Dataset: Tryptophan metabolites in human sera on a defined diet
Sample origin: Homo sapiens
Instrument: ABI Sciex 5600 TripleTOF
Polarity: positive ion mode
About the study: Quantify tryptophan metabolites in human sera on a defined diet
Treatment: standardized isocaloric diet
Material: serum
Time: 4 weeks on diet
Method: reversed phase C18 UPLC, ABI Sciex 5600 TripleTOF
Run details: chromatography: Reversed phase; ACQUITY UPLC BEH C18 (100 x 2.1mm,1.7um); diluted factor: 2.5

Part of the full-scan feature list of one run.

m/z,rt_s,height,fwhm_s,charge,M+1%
99.957,428,1.2e2,18,-,-
178.140,428,1.1e2,14,-,-
121.038,428,1.1e2,9,-,-
258.912,428,1.1e2,16,-,-
413.317,428,1.0e2,14,-,-
84.953,428,9.3e1,18,-,-
181.139,428,9.0e1,16,-,-
253.169,428,8.0e1,21,-,-
132.975,428,7.7e1,18,-,-
223.155,428,7.5e1,14,-,-
79.060,428,6.0e1,18,-,-
249.136,428,5.3e1,21,-,-
87.050,428,4.7e1,23,-,-
119.967,430,6.2e1,32,-,-
111.974,430,5.2e1,23,-,-
141.003,432,2.6e2,14,-,-
217.881,432,1.1e2,23,-,-
172.114,432,1.1e2,18,-,-
277.249,432,1.1e2,21,-,-
143.048,432,1.1e2,18,-,-
91.511,432,1.0e2,14,-,-
137.108,432,8.9e1,34,-,-
174.131,432,8.8e1,14,-,-
83.946,432,7.8e1,23,-,-
137.073,432,7.8e1,18,-,-
213.147,432,5.5e1,16,-,-
199.190,432,5.3e1,46,-,-
146.131,432,4.6e1,37,-,-
128.083,435,8.3e1,14,-,-
142.100,435,4.8e1,18,-,-
72.085,435,4.7e1,53,-,-
182.977,437,1.0e2,23,-,-
209.960,439,9.3e1,32,-,-
183.098,439,7.7e1,28,-,-
303.919,439,5.9e1,28,-,-
313.183,442,2.4e2,14,-,-
219.199,442,2.1e2,21,-,-
251.152,442,1.7e2,11,-,-
181.102,442,1.7e2,14,-,-
275.919,442,1.5e2,18,-,-
